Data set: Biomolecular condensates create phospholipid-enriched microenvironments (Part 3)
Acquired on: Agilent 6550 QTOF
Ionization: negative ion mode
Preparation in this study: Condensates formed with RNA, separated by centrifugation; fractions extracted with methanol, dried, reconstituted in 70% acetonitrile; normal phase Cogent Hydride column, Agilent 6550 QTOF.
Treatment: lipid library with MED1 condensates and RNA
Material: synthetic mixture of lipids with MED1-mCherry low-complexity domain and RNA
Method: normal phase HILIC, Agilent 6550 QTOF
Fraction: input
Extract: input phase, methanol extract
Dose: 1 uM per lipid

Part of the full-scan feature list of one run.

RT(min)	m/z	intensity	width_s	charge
19.02	161.021	8.4e3	15	-
19.02	340.926	7.0e3	31	-
19.03	453.998	2.7e4	40	-
19.03	237.113	2.4e4	50	-
19.03	231.175	1.1e4	28	-
19.05	226.990	1.4e4	109	-
19.05	247.170	1.1e4	77	-
19.05	339.181	1.0e4	39	-
19.07	342.000	3.8e4	105	-
19.07	307.191	2.7e4	109	-
19.07	325.168	1.7e4	28	-
19.07	311.176	1.6e4	32	-
19.07	324.189	1.6e4	51	-
19.08	304.115	1.4e4	20	-
19.08	468.014	1.2e4	18	-
19.10	340.001	3.0e4	44	-
19.10	272.087	1.1e4	15	-
19.13	314.068	3.2e4	161	-
19.13	419.174	1.8e4	31	-
19.13	307.154	1.6e4	34	-
19.15	156.029	1.3e4	45	-
19.18	346.000	1.6e4	20	-
19.36	215.067	2.2e4	32	-
19.40	261.073	2.2e4	43	-
19.50	145.540	3.5e4	123	-
19.96	288.950	2.8e4	111	-
19.99	289.275	3.9e4	10	-
20.01	277.181	2.2e4	10	-
20.19	255.233	2.4e4	14	-
20.21	289.281	3.7e4	7	-
20.29	351.050	3.7e4	159	-
20.29	369.060	3.0e4	130	-
20.29	277.181	2.5e4	8	-
20.31	207.139	2.7e4	9	-
20.47	156.003	2.6e4	33	-
20.47	76.970	2.3e4	6	-
20.82	156.003	2.7e4	258	-
20.84	123.013	2.2e4	17	-
20.97	453.998	2.3e4	8	-
21.03	473.034	2.5e4	107	-
21.05	76.970	2.2e4	25	-
21.15	356.007	2.5e4	82	-
21.23	145.540	2.3e4	13	-
21.48	76.970	2.1e4	134	-
21.65	174.956	2.4e4	152	-
21.86	369.060	1.8e4	10	-
21.99	123.012	2.1e4	119	-
22.06	345.999	3.6e4	183	-
22.13	473.034	1.7e4	7	-
22.29	168.965	1.8e4	57	-
22.34	1034.991	2.2e4	66	-
22.37	303.184	1.5e4	9	-
22.61	157.001	1.5e4	28	-
22.72	211.134	1.4e4	14	-
22.74	666.831	2.5e4	83	-
22.75	453.892	2.0e4	56	-
22.75	311.902	1.8e4	47	-
22.75	248.938	1.7e4	48	-
22.75	605.860	1.5e4	23	-
22.77	260.956	2.3e4	121	-
22.77	647.825	1.7e4	40	-
22.77	236.142	1.4e4	19	-
22.79	136.991	1.7e4	39	-
22.84	293.891	2.2e4	96	-
22.84	187.974	1.7e4	69	-
22.84	353.910	1.3e4	20	-
22.85	290.948	3.6e4	198	-
22.85	234.923	3.3e4	180	-
22.85	453.998	3.0e4	153	-
22.85	795.804	1.7e4	46	-
22.85	361.898	1.7e4	48	-
22.87	482.886	3.6e4	122	-
22.89	562.857	3.8e4	144	-
22.89	543.850	3.0e4	110	-
22.89	442.871	2.9e4	112	-
22.89	561.860	2.6e4	93	-
22.89	499.894	2.1e4	57	-
22.89	275.935	1.8e4	48	-
22.90	454.888	3.8e4	147	-
22.90	378.913	2.7e4	85	-
22.90	590.852	2.4e4	80	-
22.90	648.822	2.0e4	63	-
22.90	247.940	1.8e4	65	-
22.92	286.954	3.9e4	237	-
22.92	362.895	3.8e4	124	-
22.92	396.866	3.0e4	131	-
22.92	365.930	2.4e4	88	-
22.92	665.834	2.2e4	66	-
22.92	68.995	1.4e4	11	-
22.92	304.927	1.3e4	15	-
22.94	273.937	3.2e4	162	-
22.94	232.979	2.2e4	123	-
22.94	690.833	1.7e4	38	-
22.94	376.909	1.4e4	30	-
22.95	692.828	3.7e4	116	1
22.95	253.144	1.6e4	29	-
22.95	278.929	1.4e4	27	-
22.95	606.861	1.3e4	19	-
22.95	770.806	1.3e4	17	-
22.97	408.937	3.5e4	139	-
